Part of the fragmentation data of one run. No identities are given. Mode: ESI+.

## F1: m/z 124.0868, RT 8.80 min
# m/z,Abund
122.9590,52
123.0893,191
123.9953,52
124.0156,56
124.0857,999

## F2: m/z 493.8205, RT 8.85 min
# m/z,Abund
177.1122,32
235.1410,26
264.8714,28
276.1753,26
285.1613,27
309.1919,26
317.7079,26
361.7219,32
378.8429,29
393.7488,44
394.7623,29
423.2777,40
428.2735,32
430.2267,26
474.2644,27
479.3372,28
482.2932,26
493.8197,999

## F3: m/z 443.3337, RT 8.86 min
# m/z,Abund
133.1030,58
142.9108,50
270.9229,52
273.0900,54
287.2218,140
289.8682,58
315.2167,80
344.8488,54
377.2959,52
399.8594,64
400.6572,62
406.2955,66
409.7255,52
413.8370,56
425.3303,101
432.7892,54
441.3352,64
443.3321,999

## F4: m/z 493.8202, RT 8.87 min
# m/z,Abund
129.0714,18
194.1051,15
291.1845,21
302.6882,20
307.7130,16
315.1988,16
322.1903,22
323.1890,24
394.7736,15
423.2759,43
424.8057,17
438.8518,17
444.9060,18
461.0013,17
479.8159,28
480.3333,24
480.8318,18
493.8213,999

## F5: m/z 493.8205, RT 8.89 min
# m/z,Abund
140.0328,45
259.1060,49
283.1313,55
317.1737,46
326.6617,49
352.0967,45
357.8727,54
366.8651,49
423.2830,51
428.2819,54
428.8851,54
443.1466,46
444.8187,74
446.1582,60
465.8344,46
472.5574,64
481.8275,54
493.8206,999

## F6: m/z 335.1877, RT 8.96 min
# m/z,Abund
117.0178,801
130.9811,290
144.0000,314
154.9989,290
177.0911,441
180.0048,279
193.0303,267
217.0538,372
230.9341,360
282.1900,465
296.1866,395
297.1042,290
301.0456,349
301.6909,290
308.9055,360
317.1821,441
323.1066,581
333.1554,999

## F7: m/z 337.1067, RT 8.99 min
# m/z,Abund
150.9746,94
155.1112,101
211.2095,127
217.0287,105
239.1287,94
260.9242,116
262.1848,109
267.1780,98
274.1611,105
279.0899,94
286.0675,101
286.1816,105
303.1804,98
309.9140,109
315.1082,101
317.1906,152
335.1984,134
337.1052,999

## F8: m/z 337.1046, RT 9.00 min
# m/z,Abund
85.1037,152
215.1792,95
239.1400,109
259.1044,124
261.3058,152
266.2061,114
285.1245,128
289.9959,95
295.6984,157
296.3382,128
299.9034,95
303.1863,219
307.2090,114
327.7599,95
330.0383,105
331.2167,114
335.1508,109
337.1055,999

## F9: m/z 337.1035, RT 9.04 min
# m/z,Abund
231.0962,121
231.9872,125
266.0186,99
280.8706,103
285.6982,121
291.8940,95
299.9435,142
308.9021,297
310.9126,125
313.2056,103
315.0031,82
315.8794,86
317.2142,99
327.6806,129
329.8992,138
332.3950,185
335.2106,90
337.1022,999

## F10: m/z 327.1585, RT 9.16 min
# m/z,Abund
83.0808,108
181.0644,118
202.8976,108
225.0547,127
227.0731,113
241.0500,142
248.9414,118
253.0849,118
255.0636,147
259.0996,152
270.8878,142
271.0985,382
272.0916,162
284.9213,162
285.1105,215
300.9016,176
309.2680,113
327.1628,999

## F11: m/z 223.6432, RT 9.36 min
# m/z,Abund
85.1017,122
101.9503,125
109.0959,114
123.1142,137
131.0009,235
149.0154,118
167.0209,319
174.9011,114
179.9881,118
185.0384,133
194.1256,213
199.9922,171
200.9455,243
200.9747,213
203.1313,539
210.0676,122
212.1077,129
212.1346,999

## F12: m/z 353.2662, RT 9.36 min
# m/z,Abund
117.0732,117
131.0033,120
140.8830,67
151.0232,88
167.0292,70
184.0664,82
235.0941,70
268.8985,70
306.9282,88
315.1367,111
317.2075,97
318.7264,100
331.3275,152
344.1823,73
349.9263,70
350.7544,76
351.2628,237
353.2699,999

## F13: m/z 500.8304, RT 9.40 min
# m/z,Abund
254.1365,17
270.1691,29
293.3370,15
296.6793,17
297.6980,26
303.1516,16
308.1988,26
317.6573,15
330.3933,15
330.7058,35
344.2130,19
348.8546,17
373.7492,22
386.2405,15
486.8325,24
486.8586,23
487.3271,28
500.8306,999

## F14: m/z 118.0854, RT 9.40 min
# m/z,Abund
86.9460,39
118.0849,999

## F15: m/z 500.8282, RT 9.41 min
# m/z,Abund
250.1629,13
270.1606,8
317.2075,10
322.1926,16
322.6994,13
330.6967,9
373.7444,10
374.2440,12
378.7354,8
392.2444,8
396.2099,8
401.7821,15
430.2882,29
430.7949,10
479.2605,9
486.8311,22
491.8214,12
500.8280,999

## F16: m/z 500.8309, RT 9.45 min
# m/z,Abund
181.0607,27
207.1254,20
283.1259,18
308.9126,19
324.0990,22
331.1977,35
345.1936,20
356.2243,18
359.2344,18
373.7312,22
374.2412,19
406.2193,18
431.0119,50
448.0618,22
487.3313,20
491.8081,18
498.2820,19
500.8278,999

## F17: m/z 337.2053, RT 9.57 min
# m/z,Abund
108.0836,121
137.1331,138
151.0363,117
174.9881,260
183.0280,173
185.0132,112
199.0045,125
207.0616,112
218.0359,130
221.0814,173
231.0593,117
243.1376,121
253.1447,130
259.0816,121
275.1148,169
307.0726,117
319.1975,134
337.2050,999

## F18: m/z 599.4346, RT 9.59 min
# m/z,Abund
319.1946,89
337.2043,999
338.2063,181
355.2169,156
356.2180,40
599.4429,89

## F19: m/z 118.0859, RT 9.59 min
# m/z,Abund
76.9313,46
118.0862,999

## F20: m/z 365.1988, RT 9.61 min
# m/z,Abund
127.1441,80
151.0910,92
167.0202,111
227.1644,96
245.2144,107
266.9519,103
274.9461,76
277.2014,96
293.8568,131
293.9237,143
319.8807,92
337.2040,999
339.3650,107
348.3180,76
349.8784,88
355.2079,422
361.2282,80
363.1546,76

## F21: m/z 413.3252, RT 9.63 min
# m/z,Abund
165.1544,95
187.0287,63
189.1249,71
191.1752,105
201.1761,107
232.9320,76
239.9343,61
250.0583,63
328.9302,78
335.8563,66
350.8624,71
351.8493,85
372.8821,66
380.8649,102
388.8917,112
390.8895,68
391.7963,97
413.3277,999

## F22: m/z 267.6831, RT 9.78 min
# m/z,Abund
174.9054,385
185.1294,397
192.8387,397
220.9065,795
221.1546,481
226.1787,337
230.9726,325
235.1615,541
236.1617,999
238.9108,518
244.9068,385
245.1656,566
251.9122,433
252.9438,457
254.1641,518
255.1745,397
256.1743,927
265.1868,530

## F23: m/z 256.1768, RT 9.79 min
# m/z,Abund
85.1027,390
109.9593,328
117.0797,671
141.0705,328
171.1491,624
174.0274,359
191.0084,375
203.0204,375
205.0564,453
212.2338,328
226.0629,406
227.0379,702
227.0642,702
236.1686,421
240.2059,359
245.1718,406
251.9046,421
252.9439,999

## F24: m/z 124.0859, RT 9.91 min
# m/z,Abund
84.9593,38
124.0858,999

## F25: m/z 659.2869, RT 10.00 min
# m/z,Abund
112.9875,106
202.9675,102
203.0634,98
324.9877,94
456.8210,102
462.8261,90
500.7346,150
508.9495,98
523.3295,90
537.8030,98
581.1182,134
581.7524,106
618.7479,98
623.0676,102
639.2633,102
639.2996,110
656.3893,145
659.2833,999

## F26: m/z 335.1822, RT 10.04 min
# m/z,Abund
95.0867,307
106.0252,333
183.1774,474
197.1313,320
203.0257,641
215.0856,359
217.8914,346
234.9593,333
240.9847,256
241.2141,999
243.0448,256
261.0643,410
278.1542,372
279.0730,897
291.8564,282
305.9144,346
319.1556,282
323.1755,423

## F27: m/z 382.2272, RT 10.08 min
# m/z,Abund
135.0795,68
211.9656,79
216.0930,79
277.1943,68
295.1892,110
313.2097,480
314.2158,102
331.2141,999
332.2197,178
333.8364,79
334.8745,97
350.2338,84
359.1525,76
359.2227,79
360.2439,121
361.3451,100
361.7769,134
377.2218,68

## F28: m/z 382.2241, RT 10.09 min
# m/z,Abund
83.0855,66
163.1507,92
202.1053,75
303.1666,81
311.8434,78
313.1464,133
313.2036,352
323.9416,66
328.2185,81
331.2136,999
335.2031,92
337.8625,75
338.8517,72
341.1946,133
345.2037,87
349.2321,251
350.2336,90
359.2129,127

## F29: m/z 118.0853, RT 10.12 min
# m/z,Abund
107.0210,74
118.0866,999

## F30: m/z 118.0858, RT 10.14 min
# m/z,Abund
76.9357,85
94.9392,90
118.0836,999

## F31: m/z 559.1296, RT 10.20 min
# m/z,Abund
166.0820,20
218.0351,18
227.0391,19
265.8880,23
301.0602,20
332.1954,23
355.0717,19
399.8147,17
411.3693,22
426.3297,19
444.8153,17
452.1668,18
469.0356,19
499.7697,20
522.4976,17
536.5176,18
540.3918,22
559.1298,999

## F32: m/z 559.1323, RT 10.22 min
# m/z,Abund
223.0692,21
225.0595,21
226.0394,12
227.0325,18
277.0158,12
312.3728,12
341.2331,12
356.9764,13
357.0689,19
371.1053,20
373.1163,36
374.0996,19
440.2150,14
471.6745,12
473.7983,20
501.7564,11
516.1879,12
559.1309,999

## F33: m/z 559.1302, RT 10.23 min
# m/z,Abund
188.0963,31
232.1290,31
306.2732,34
372.0892,32
373.1148,54
378.7885,33
382.3034,33
393.7499,33
397.3518,27
419.8378,29
427.8491,28
459.1692,34
462.0571,36
515.1945,38
516.3566,33
520.3477,29
539.4166,36
559.1295,999

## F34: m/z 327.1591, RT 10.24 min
# m/z,Abund
123.9070,76
139.0545,99
181.0479,76
187.0811,118
225.0539,86
239.0681,200
240.0724,92
243.0461,80
249.1807,102
254.0990,102
264.7552,115
271.0908,223
284.3009,321
285.1073,92
297.1136,375
299.7034,80
310.3278,89
327.1621,999

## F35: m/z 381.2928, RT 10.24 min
# m/z,Abund
81.0694,95
85.1010,69
140.9870,74
165.0286,66
174.9860,103
191.0340,69
217.0441,74
245.1519,85
271.1029,74
311.8377,74
339.1851,254
340.2947,80
345.3607,109
357.1919,72
358.1943,85
362.0571,74
373.7247,119
381.2966,999

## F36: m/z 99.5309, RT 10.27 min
# m/z,Abund
88.0010,999
92.9443,226
97.0076,709

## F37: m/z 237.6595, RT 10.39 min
# m/z,Abund
85.1027,261
90.9756,79
95.0834,163
97.1014,63
123.1145,85
131.0021,377
133.0766,113
149.0108,635
149.1316,63
167.0213,236
174.8978,82
179.1028,69
203.9545,151
208.1395,79
213.1364,132
217.1424,462
217.2718,94
226.1495,999

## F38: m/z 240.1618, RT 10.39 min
# m/z,Abund
95.0834,78
97.1007,130
112.9917,91
123.1148,100
131.0010,286
149.0127,308
167.0226,313
174.9036,66
208.1387,200
217.1465,701
217.2510,58
217.7977,64
218.7635,49
218.8406,51
220.1600,51
226.1505,999
227.1520,49
228.8247,59

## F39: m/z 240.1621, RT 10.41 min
# m/z,Abund
81.0679,114
83.0765,56
92.0897,73
95.0839,63
109.1026,75
112.9939,75
123.1238,78
131.0007,460
149.0121,713
167.0233,279
199.1389,60
208.1411,145
208.8685,75
217.1455,951
218.1506,107
226.1494,999
227.1546,60
238.1574,58

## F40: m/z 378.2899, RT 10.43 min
# m/z,Abund
95.0896,37
112.0253,82
131.0010,56
149.0124,85
167.0234,57
223.0453,151
245.1587,42
267.2733,29
285.2823,53
340.3381,31
341.2385,161
341.3041,108
342.2441,43
342.3116,34
359.2452,346
359.3119,82
360.2498,52
378.2899,999

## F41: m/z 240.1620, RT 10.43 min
# m/z,Abund
85.0996,229
95.0845,209
97.1054,82
98.9799,87
131.0023,597
149.0136,959
151.0089,82
153.0066,85
167.0233,932
185.0296,99
190.0381,87
193.1996,85
199.1343,80
208.1445,308
217.1468,591
217.8604,85
226.1507,999
235.1551,85

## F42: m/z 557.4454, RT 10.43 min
# m/z,Abund
112.0289,81
223.0493,95
245.1563,251
254.1624,53
341.2383,126
341.3094,77
359.2463,279
378.2314,43
378.2883,999
378.7913,524
379.2899,124
387.2920,82
398.8044,48
399.3046,81
415.2769,100
434.2843,41
557.4466,467

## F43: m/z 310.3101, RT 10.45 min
# m/z,Abund
81.0689,109
82.0772,88
90.9611,71
93.0713,85
109.0997,62
139.1106,71
142.1195,64
149.1386,92
160.0769,54
174.0311,99
216.9910,78
220.8814,57
224.9861,54
281.1239,62
300.6740,92
300.8948,66
307.9588,69
310.3139,999

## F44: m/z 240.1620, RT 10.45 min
# m/z,Abund
86.1053,79
90.9465,76
99.1125,99
123.1162,63
130.0407,83
131.0003,122
149.0148,241
155.9742,66
156.9767,63
167.0224,344
199.0579,109
205.0800,86
208.1400,165
210.9220,199
217.1223,112
217.1443,400
218.1559,119
226.1523,999

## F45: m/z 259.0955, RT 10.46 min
# m/z,Abund
167.0280,165
175.0347,57
179.2121,73
189.0536,59
202.0268,52
203.0693,52
205.0466,97
207.9085,52
208.1446,46
217.1454,235
226.1516,232
229.0488,365
229.1689,75
231.0643,68
234.9385,95
252.9439,108
257.2747,54
259.0931,999

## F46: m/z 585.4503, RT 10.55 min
# m/z,Abund
81.0283,161
109.1030,185
135.1181,224
136.1192,146
184.0279,146
196.0442,156
199.1524,146
233.1900,185
251.0737,132
283.1808,171
305.2152,141
340.8921,141
443.3318,136
474.7458,253
500.2386,132
520.9192,132
562.3519,136
585.4507,999

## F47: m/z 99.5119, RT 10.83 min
# m/z,Abund
88.0029,558
97.0093,999
97.0305,194
98.0074,527

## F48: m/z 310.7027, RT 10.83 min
# m/z,Abund
128.1362,291
135.1241,354
158.9561,329
175.0245,341
235.1203,354
258.1536,354
262.9311,582
270.2849,480
272.0141,430
289.1409,291
291.8249,417
298.1796,417
299.1385,303
299.1988,582
300.2057,392
308.8986,354
308.9592,303
309.1279,999

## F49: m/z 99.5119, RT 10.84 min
# m/z,Abund
88.0038,685
89.0030,999
92.9457,485
97.1196,628

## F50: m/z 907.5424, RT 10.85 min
# m/z,Abund
127.0433,44
135.1145,44
185.0439,53
197.0760,42
253.1267,46
351.2867,46
430.6938,64
461.4228,58
493.2846,65
562.4390,42
623.8041,49
655.2337,52
655.3261,170
656.3336,68
814.4838,52
869.5291,44
877.0392,64
907.5352,999

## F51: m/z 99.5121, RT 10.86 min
# m/z,Abund
88.0049,306
96.0100,494
96.9610,141
97.0093,999
97.0641,141

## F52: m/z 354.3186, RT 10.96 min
# m/z,Abund
80.9466,110
93.0369,272
117.0745,124
131.0891,166
149.1232,97
182.0169,120
184.8957,115
234.0771,92
240.1093,87
286.9047,129
287.9508,87
303.9009,92
310.8706,147
331.2949,152
332.2958,78
338.8652,74
349.3211,115
354.3150,999

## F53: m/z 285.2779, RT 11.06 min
# m/z,Abund
83.0847,64
89.0615,55
111.0805,68
147.1155,68
171.1394,47
173.1531,47
181.9670,53
192.8711,51
215.8877,51
218.9300,51
220.8671,49
228.8957,108
233.9008,55
261.8944,191
264.1791,62
267.0940,64
279.9046,76
285.2817,999

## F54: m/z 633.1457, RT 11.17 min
# m/z,Abund
87.0462,120
123.1042,120
127.1339,186
175.1380,139
225.1079,120
235.7954,139
267.1920,153
317.1855,182
318.1390,120
324.8323,120
487.4605,120
500.7740,120
508.8200,124
509.9854,153
545.5854,115
562.7524,139
631.4243,124
633.1467,999

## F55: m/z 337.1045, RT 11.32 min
# m/z,Abund
81.0673,273
111.1040,156
123.1154,211
125.1312,172
137.1283,172
184.1526,203
200.1519,133
202.0758,250
247.2453,180
261.2179,242
281.0788,172
288.8650,140
289.1233,187
301.9074,265
303.3009,406
306.8894,211
329.8872,164
337.1077,999

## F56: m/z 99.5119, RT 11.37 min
# m/z,Abund
76.9306,74
88.0052,479
91.5048,66
97.0072,999
99.5137,483

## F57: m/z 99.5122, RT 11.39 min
# m/z,Abund
97.0092,999
98.0088,203

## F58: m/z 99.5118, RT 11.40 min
# m/z,Abund
97.0103,999
98.0067,353

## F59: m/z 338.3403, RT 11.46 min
# m/z,Abund
81.0693,108
95.0872,104
97.0614,94
97.0992,99
128.1097,207
163.1447,94
247.1884,113
254.8918,85
303.3037,61
316.1378,170
319.3756,104
321.3229,155
325.0905,99
329.6855,94
331.8665,94
334.0775,75
336.0706,80
338.3360,999

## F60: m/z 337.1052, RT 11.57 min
# m/z,Abund
89.0526,105
95.0829,84
107.0533,100
109.0640,88
118.8759,105
128.0819,75
139.1442,79
201.0428,130
217.0171,54
251.1426,105
252.8862,105
254.2421,71
272.8794,109
315.8880,88
335.1853,84
335.2235,109
337.1037,999

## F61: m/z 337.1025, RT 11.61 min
# m/z,Abund
156.1394,115
165.1639,125
204.8889,85
208.9070,110
218.8707,80
219.9135,90
228.1280,201
263.9316,80
280.8494,95
286.7589,70
288.8838,100
289.1012,130
308.9057,151
317.3315,75
335.1149,90
335.3097,146
337.1003,999

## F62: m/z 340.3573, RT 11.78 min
# m/z,Abund
88.0736,49
99.1113,43
121.1005,54
153.1282,38
163.0791,50
180.9218,29
190.9018,52
206.0950,43
212.2296,32
229.0884,40
265.0603,43
270.8824,41
293.8452,61
310.8723,41
312.1830,50
333.8654,45
338.3376,155
340.3582,999

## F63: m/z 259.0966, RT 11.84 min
# m/z,Abund
82.9422,45
117.9572,49
131.1118,47
135.9726,67
138.0824,47
157.8515,57
161.0600,59
201.0586,63
205.0499,147
217.0515,139
217.0846,45
229.0484,157
230.0530,77
235.8958,84
243.0636,47
253.9063,49
255.9450,63
259.0932,999

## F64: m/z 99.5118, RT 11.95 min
# m/z,Abund
83.9930,145
88.0056,418
88.9998,174
97.0103,999
98.0051,168

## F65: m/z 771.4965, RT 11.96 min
# m/z,Abund
80.9492,55
91.0572,38
107.9564,31
138.1350,40
183.0653,32
309.8354,34
371.2100,41
472.0937,29
493.2741,136
510.4925,36
519.2930,40
543.1295,37
548.6307,31
595.5711,48
639.6638,33
757.9165,33
769.5332,37
771.5036,999

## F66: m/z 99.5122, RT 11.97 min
# m/z,Abund
78.9994,207
82.0517,200
88.0033,324
92.9459,117
97.0086,999

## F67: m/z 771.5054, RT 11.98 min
# m/z,Abund
95.0855,33
184.8875,32
323.1789,32
414.7741,33
428.7305,42
491.2527,93
492.2783,44
510.4938,70
511.4783,48
603.4418,36
643.5200,37
648.4990,37
689.5837,29
730.0866,30
736.5543,33
767.4606,37
769.0515,32
771.5023,999

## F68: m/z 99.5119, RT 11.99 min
# m/z,Abund
88.0039,197
97.0105,781
97.1947,122
99.5106,999

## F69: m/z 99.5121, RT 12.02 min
# m/z,Abund
79.9962,198
82.0622,104
88.0020,543
88.9850,154
97.0075,999

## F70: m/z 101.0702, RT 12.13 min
# m/z,Abund
98.0036,132
101.0707,999

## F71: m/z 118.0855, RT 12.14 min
# m/z,Abund
116.8442,32
116.9720,204
117.0759,49
117.9593,369
118.0851,999

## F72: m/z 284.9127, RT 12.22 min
# m/z,Abund
82.0712,120
85.0993,129
153.0612,110
201.1128,157
216.9202,184
225.0319,115
228.8908,203
233.8986,221
235.8932,161
238.8763,180
256.1065,147
261.8942,999
262.9043,184
263.8948,585
279.9041,741
280.9043,129
281.8989,203
283.1702,147

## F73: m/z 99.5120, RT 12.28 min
# m/z,Abund
82.9358,105
88.0024,118
97.0090,999
98.0065,118

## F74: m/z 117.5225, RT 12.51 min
# m/z,Abund
76.9356,999
94.9433,857
102.9405,809

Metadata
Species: Citrus sinensis
Instrument: maXis 4G
Preparation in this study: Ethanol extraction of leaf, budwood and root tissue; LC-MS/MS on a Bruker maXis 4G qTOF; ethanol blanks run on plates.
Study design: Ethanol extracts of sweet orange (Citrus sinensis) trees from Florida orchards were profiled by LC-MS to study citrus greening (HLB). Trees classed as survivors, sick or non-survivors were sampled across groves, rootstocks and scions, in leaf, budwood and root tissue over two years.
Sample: extract: ethanol; genotype: rootstock Swingle; material: Budwood; health: Sick; strain: Hamlin scion; disease rating: 3.5; setting: orchard grove
Project: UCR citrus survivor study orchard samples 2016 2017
